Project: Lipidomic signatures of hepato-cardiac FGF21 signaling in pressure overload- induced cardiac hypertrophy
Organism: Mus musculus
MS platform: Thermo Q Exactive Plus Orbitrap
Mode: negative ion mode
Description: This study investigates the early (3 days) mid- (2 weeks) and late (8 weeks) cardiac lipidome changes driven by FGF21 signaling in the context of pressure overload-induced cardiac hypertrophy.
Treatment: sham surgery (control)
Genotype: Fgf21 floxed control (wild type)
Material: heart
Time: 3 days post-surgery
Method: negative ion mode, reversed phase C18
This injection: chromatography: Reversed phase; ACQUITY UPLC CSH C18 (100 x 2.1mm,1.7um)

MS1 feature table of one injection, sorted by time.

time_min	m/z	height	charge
9.26	808.5506	1.1e5	-
9.26	361.0137	9.0e4	-
9.26	824.4541	8.1e4	-
9.26	531.0094	7.6e4	-
9.26	581.0439	6.6e4	-
9.27	838.5963	1.6e5	1
9.27	767.5439	1.4e5	-
9.27	317.0068	9.9e4	-
9.27	268.9855	9.5e4	-
9.27	503.0157	8.2e4	-
9.27	569.0241	8.0e4	-
9.27	477.0383	7.6e4	-
9.27	657.0568	7.0e4	-
9.28	202.9964	8.4e4	-
9.28	535.0219	7.8e4	-
9.28	649.0327	6.9e4	-
9.28	169.0857	6.5e4	-
9.28	587.0352	6.3e4	-
9.29	794.5709	2.8e5	-
9.29	413.0257	1.0e5	-
9.29	445.0321	8.8e4	-
9.29	555.0290	6.6e4	-
9.29	635.0541	6.2e4	-
9.30	1003.5214	1.3e5	1
9.30	441.0206	8.5e4	-
9.30	675.0471	8.0e4	-
9.30	669.0400	7.2e4	-
9.30	645.0373	6.7e4	-
9.30	260.9992	6.4e4	-
9.30	447.0101	6.4e4	-
9.31	267.0098	1.2e5	-
9.31	431.0159	1.0e5	-
9.31	381.0199	8.8e4	-
9.31	573.0210	8.6e4	-
9.31	281.0055	8.4e4	-
9.32	509.0437	1.0e5	-
9.33	913.5823	1.2e5	-
9.33	277.0106	9.2e4	-
9.33	212.9973	9.1e4	-
9.33	258.9005	8.7e4	-
9.33	623.0542	7.5e4	-
9.34	795.5563	1.9e5	-
9.34	641.0451	9.5e4	-
9.35	513.0190	9.2e4	-
9.35	527.0348	8.2e4	-
9.35	505.0328	6.7e4	-
9.36	804.5547	1.8e5	1
9.36	791.2683	1.7e5	-
9.36	936.4316	1.6e5	-
9.36	671.0351	7.3e4	-
9.37	187.0965	9.4e4	-
9.40	935.4314	1.6e5	-
9.40	399.0102	1.0e5	-
9.41	934.4297	1.6e5	-
9.41	611.0339	1.2e5	-
9.41	933.4305	1.2e5	-
9.42	791.2766	2.2e5	-
9.42	555.0297	1.2e5	-
9.42	201.8580	1.1e5	-
9.42	187.9407	6.6e4	-
9.44	789.8119	2.6e5	-
9.44	858.5273	2.4e5	-
9.44	299.0162	7.4e4	-
9.46	169.0858	1.3e5	-
9.47	819.5648	1.5e5	-
9.48	419.2573	1.5e5	-
9.48	795.5521	1.4e5	-
9.48	258.9007	1.4e5	-
9.48	349.0132	1.2e5	-
9.48	399.0101	1.0e5	-
9.49	413.0259	1.4e5	-
9.49	698.5137	1.1e5	-
9.49	509.0440	1.0e5	-
9.49	794.5703	7.1e4	-
9.50	916.4815	2.5e5	1
9.50	250.9947	1.8e5	-
9.50	820.5822	1.1e5	-
9.50	557.0255	9.0e4	-
9.50	235.0030	8.7e4	-
9.50	617.0259	7.8e4	-
9.50	605.0264	7.8e4	-
9.50	655.0412	6.8e4	-
9.51	777.5572	1.7e5	-
9.51	467.0340	7.7e4	-
9.51	449.0068	6.8e4	-
9.51	491.0161	6.7e4	-
9.52	746.7131	1.2e5	-
9.52	665.0442	7.5e4	-
9.52	363.0294	6.6e4	-
9.52	567.0283	6.6e4	-
9.52	553.0509	6.3e4	-
9.53	848.4555	1.5e5	1
9.53	859.5310	1.1e5	-
9.53	317.0051	8.1e4	-
9.53	230.9876	7.3e4	-
9.53	607.0408	6.6e4	-
9.53	603.0475	6.5e4	-
9.53	573.0374	6.4e4	-
9.54	774.5454	2.4e5	-
9.54	736.5299	1.4e5	1
9.54	751.5393	8.8e4	-
9.54	481.0131	8.3e4	-
9.54	563.0163	8.0e4	-
9.54	245.0039	7.1e4	-
9.54	599.0348	6.9e4	-
9.54	539.0349	6.7e4	-
9.54	994.5850	6.6e4	-
9.54	571.0412	6.3e4	-
9.56	1029.5388	1.2e5	-
9.56	515.0151	1.0e5	-
9.56	497.0245	9.8e4	-
9.56	597.0189	6.8e4	-
9.56	473.0051	6.7e4	-
9.56	228.9911	6.3e4	-
9.56	344.9986	6.2e4	-
9.57	301.0119	8.1e4	-
9.57	205.0086	8.0e4	-
9.57	389.0060	7.9e4	-
9.57	746.5142	7.6e4	1
9.57	248.9991	7.2e4	-
9.57	515.0516	6.6e4	-
9.58	814.5975	1.0e5	1
9.58	1003.5219	8.1e4	-
9.58	182.9863	7.3e4	-
9.58	231.0082	6.9e4	-
9.58	523.0402	6.7e4	-
9.58	409.0310	6.5e4	-
9.59	152.9957	1.1e5	-
9.59	906.6243	7.7e4	1
9.59	601.0307	7.6e4	-
9.60	212.9101	1.6e5	-
9.60	676.5139	1.5e5	1
9.60	220.8867	1.2e5	-
9.60	229.0089	1.0e5	-
9.60	427.0213	8.1e4	-
9.60	222.8838	7.3e4	-
9.60	363.0095	6.9e4	-
9.61	625.5167	1.5e5	1
9.61	894.6147	8.4e4	-
9.61	611.0342	8.2e4	-
9.63	818.5718	2.4e5	1
9.63	315.0078	8.2e4	-
9.63	529.0128	7.3e4	-
9.63	929.4406	6.9e4	-
9.64	401.0059	9.5e4	-
9.64	897.4582	8.7e4	-
9.64	230.9878	7.2e4	-
9.64	773.5986	6.9e4	-
9.64	1030.5396	6.6e4	-
9.65	726.5463	9.8e4	-
9.65	244.9851	7.7e4	-
9.65	772.5956	7.6e4	-
9.65	298.9963	6.9e4	-
9.65	269.0055	6.3e4	-
9.66	762.5454	2.0e5	1
9.66	200.1184	1.3e5	-
9.66	215.0130	6.9e4	-
9.66	240.9903	6.9e4	-
9.66	377.0249	6.4e4	-
9.67	212.9972	1.0e5	-
9.67	851.5645	6.5e4	-
9.67	609.0190	6.4e4	-
9.68	351.0091	1.4e5	-
9.68	792.5773	1.2e5	1
9.68	266.9899	7.2e4	-
9.68	505.0119	6.9e4	-
9.68	433.0484	6.4e4	-
9.70	246.9998	1.2e5	-
9.70	839.6007	8.4e4	-
9.70	521.0441	6.4e4	-
9.71	241.0102	1.6e5	-
9.71	447.0276	1.1e5	-
9.71	481.0301	7.8e4	-
9.71	593.0436	7.7e4	-
9.71	291.0074	1.5e5	-
9.71	341.0043	1.5e5	-
9.71	415.0215	1.1e5	-
9.71	451.0392	9.6e4	-
9.71	245.0041	8.1e4	-
9.71	569.0243	8.0e4	-
9.71	633.0373	7.8e4	-
9.71	223.0194	7.7e4	-
9.71	303.0074	7.4e4	-
9.71	277.0108	7.3e4	-
9.71	525.0190	6.5e4	-
9.71	381.0002	6.3e4	-
9.72	259.0010	1.9e5	-
9.72	944.5700	1.7e5	-
9.72	173.9250	1.4e5	-
9.72	387.0269	1.2e5	-
9.74	156.8936	8.0e4	-
9.74	335.0141	7.9e4	-
9.74	847.5824	7.1e4	-
9.74	249.0155	7.1e4	-
9.74	183.0064	7.0e4	-
9.74	411.0467	6.3e4	-
9.75	980.5239	2.3e5	-
9.75	778.5405	1.6e5	-
9.75	838.5973	1.5e5	-
9.75	337.0299	1.1e5	-
9.75	160.8914	1.0e5	-
9.75	369.0359	9.7e4	-
9.76	770.5724	2.1e5	1
9.76	945.5729	1.2e5	1
9.76	469.0295	1.1e5	-
9.76	185.0021	6.9e4	-
9.76	224.9951	6.7e4	-
9.77	437.0233	1.3e5	-
9.77	405.0170	1.1e5	-
9.77	267.0064	9.6e4	-
9.77	319.0390	6.6e4	-
9.78	305.0232	1.2e5	-
9.78	194.9233	6.7e4	-
9.79	308.9980	9.7e4	-
9.79	307.0024	8.8e4	-
9.79	276.9915	8.5e4	-
9.79	511.0399	8.4e4	-
9.79	429.0369	7.5e4	-
9.79	281.0056	7.2e4	-
9.79	575.0528	6.9e4	-
9.79	271.0012	6.2e4	-
9.80	865.4533	1.0e5	-
9.80	455.0144	1.0e5	-
9.80	820.5642	1.0e5	-
9.80	779.5439	9.3e4	-
9.80	981.5250	9.3e4	-
9.80	356.9995	9.0e4	-
9.80	629.0253	7.6e4	-
9.81	978.5236	2.2e5	-
9.81	858.6157	1.4e5	-
9.81	230.9882	8.9e4	-
9.81	264.9910	6.5e4	-
9.82	355.0203	1.7e5	-
9.82	898.5807	1.5e5	1
9.82	226.9944	1.3e5	-
9.82	365.0247	9.0e4	-
9.82	321.0182	8.6e4	-
9.82	295.0013	7.4e4	-
9.82	252.9905	7.1e4	-
9.82	327.0078	6.8e4	-
9.82	587.0150	6.3e4	-
9.83	341.8579	2.0e5	-
9.83	340.8601	1.5e5	-
9.83	373.0111	1.4e5	-
9.83	543.0466	8.6e4	-
9.83	397.0308	7.1e4	-
9.83	643.0408	6.9e4	-
9.83	367.0204	6.7e4	-
9.84	245.0042	8.6e4	-
9.84	657.0566	7.7e4	-
9.85	209.0035	1.0e5	-
9.85	461.0435	8.0e4	-
9.86	323.0138	1.5e5	-
9.86	273.0169	1.3e5	-
9.86	262.9951	1.1e5	-
9.86	212.9971	9.1e4	-
9.86	255.0261	7.5e4	-
9.86	477.0183	7.4e4	-
9.86	385.0114	6.9e4	-
9.86	623.0343	6.8e4	-
9.86	531.0270	6.7e4	-
9.86	217.0087	6.5e4	-
9.86	385.0312	6.4e4	-
9.87	805.5596	1.4e5	-
9.87	319.0026	9.2e4	-
9.87	343.8533	8.4e4	-
9.87	180.9907	7.6e4	-
9.87	187.0965	7.4e4	-
9.87	228.9921	6.7e4	-
9.89	399.0267	6.7e4	-
9.90	187.9772	1.2e5	-
9.90	202.9929	1.1e5	-
9.90	419.0329	1.0e5	-
9.90	206.9719	9.1e4	-
9.90	313.0123	7.1e4	-
9.90	467.0142	7.1e4	-
9.90	178.9767	7.0e4	-
9.90	401.0424	6.9e4	-
9.90	336.9936	6.7e4	-
9.90	357.0186	6.7e4	-
9.91	180.9724	9.3e4	-
9.91	794.5719	8.2e4	-
9.91	255.0062	7.2e4	-
9.91	314.8610	6.4e4	-
9.92	218.9880	1.6e5	-
9.92	164.9957	7.4e4	-
9.93	433.0121	9.8e4	-
9.93	297.0169	6.5e4	-
9.95	445.0121	7.8e4	-
9.96	215.8453	8.2e4	-
9.96	228.9917	6.5e4	-
9.97	347.0141	6.5e4	-
9.98	608.5267	2.0e5	1
9.98	212.9973	1.1e5	-
9.98	195.0065	7.3e4	-
9.98	224.9979	6.9e4	-
9.99	697.0500	6.5e4	-
10.00	543.0279	7.0e4	-
10.00	425.0257	6.4e4	-
10.01	230.9879	8.6e4	-
10.01	221.0037	6.2e4	-
10.03	917.4741	1.7e5	-
10.03	890.4653	1.1e5	1
10.03	910.4311	8.1e4	-
10.03	541.0507	7.8e4	-
10.03	509.0440	6.3e4	-
10.04	770.5516	2.7e5	-
10.04	361.0139	6.4e4	-
10.05	431.0162	7.4e4	-
10.05	395.0354	6.7e4	-
10.07	864.4707	2.7e5	1
10.07	381.0200	8.2e4	-
10.07	587.0355	8.2e4	-
10.07	589.0318	7.6e4	-
10.07	485.0246	7.2e4	-
10.07	473.0051	6.7e4	-
10.08	894.6152	2.8e5	1
10.08	912.4315	1.1e5	1
10.08	909.4319	8.5e4	-
10.08	171.0063	7.4e4	-
10.08	911.4326	6.8e4	-
10.09	762.5460	2.8e5	1
10.09	317.0069	8.6e4	-
10.09	671.0547	6.9e4	-
10.09	603.0477	6.7e4	-
10.09	331.0226	6.7e4	-
10.09	491.0161	6.5e4	-
10.10	267.0099	9.5e4	-
10.10	368.9996	8.9e4	-
10.10	575.0164	6.8e4	-
10.10	657.0392	6.5e4	-
10.10	523.0228	6.4e4	-
10.11	834.5282	2.8e5	-
10.11	559.0411	8.8e4	-
10.11	707.0538	6.6e4	-
10.11	639.0484	6.6e4	-
10.11	507.0284	6.5e4	-
10.11	637.0329	6.4e4	-
10.11	557.0622	6.3e4	-
10.12	297.1628	9.2e4	-
10.12	353.0048	9.0e4	-
10.12	212.9972	8.9e4	-
10.12	597.0555	6.5e4	-
10.12	573.0565	6.2e4	-
10.13	477.0381	8.5e4	-
10.13	161.9124	7.1e4	-
10.14	801.5653	2.1e5	1
10.14	305.0032	9.3e4	-
10.14	157.8997	8.6e4	-
10.14	659.0356	8.0e4	-
10.14	641.0449	7.7e4	-
10.14	363.0294	7.5e4	-
10.14	481.3327	6.5e4	-
10.16	152.9956	9.3e4	-
10.16	399.0104	7.9e4	-
10.16	363.0096	6.6e4	-
10.17	501.0363	8.9e4	-
10.17	784.5508	7.1e4	-
10.17	449.0068	7.0e4	-
10.17	693.0385	6.8e4	-
10.17	691.0422	6.6e4	-
10.17	443.0161	6.3e4	-
10.18	763.5698	1.5e5	1
10.18	835.5312	1.3e5	-
10.18	810.5663	1.0e5	-
10.18	445.0121	7.7e4	-
10.18	647.0530	7.5e4	-
10.18	431.0327	7.2e4	-
10.18	698.5040	6.9e4	-
10.18	842.4652	6.7e4	-
10.18	499.0207	6.6e4	-
10.19	513.0192	7.2e4	-
10.19	453.0185	6.5e4	-
10.19	230.9869	6.4e4	-
10.20	152.9957	9.4e4	-
10.20	212.9972	8.4e4	-
10.20	236.9954	6.6e4	-
10.21	220.8867	1.4e5	-
10.22	905.4406	1.1e5	-
10.22	377.0248	6.7e4	-
10.24	601.0309	8.6e4	-
10.24	940.4883	7.9e4	-
10.24	221.0037	7.8e4	-
10.24	222.8838	7.4e4	-
10.24	860.5433	7.1e4	-
10.24	537.0180	6.9e4	-
10.25	348.9935	7.1e4	-
10.26	365.0050	6.6e4	-
10.27	821.5908	6.3e4	-
10.28	243.9530	7.3e4	-
10.28	219.0044	6.5e4	-
10.29	256.9064	6.8e4	-
10.30	215.8453	2.8e5	-
10.30	793.5802	1.7e5	-
10.30	820.5868	1.1e5	-
10.30	271.0013	6.9e4	-
10.31	332.8274	1.5e5	-
10.31	212.9973	1.1e5	-
10.31	257.0052	8.8e4	-
10.31	230.9882	8.8e4	-
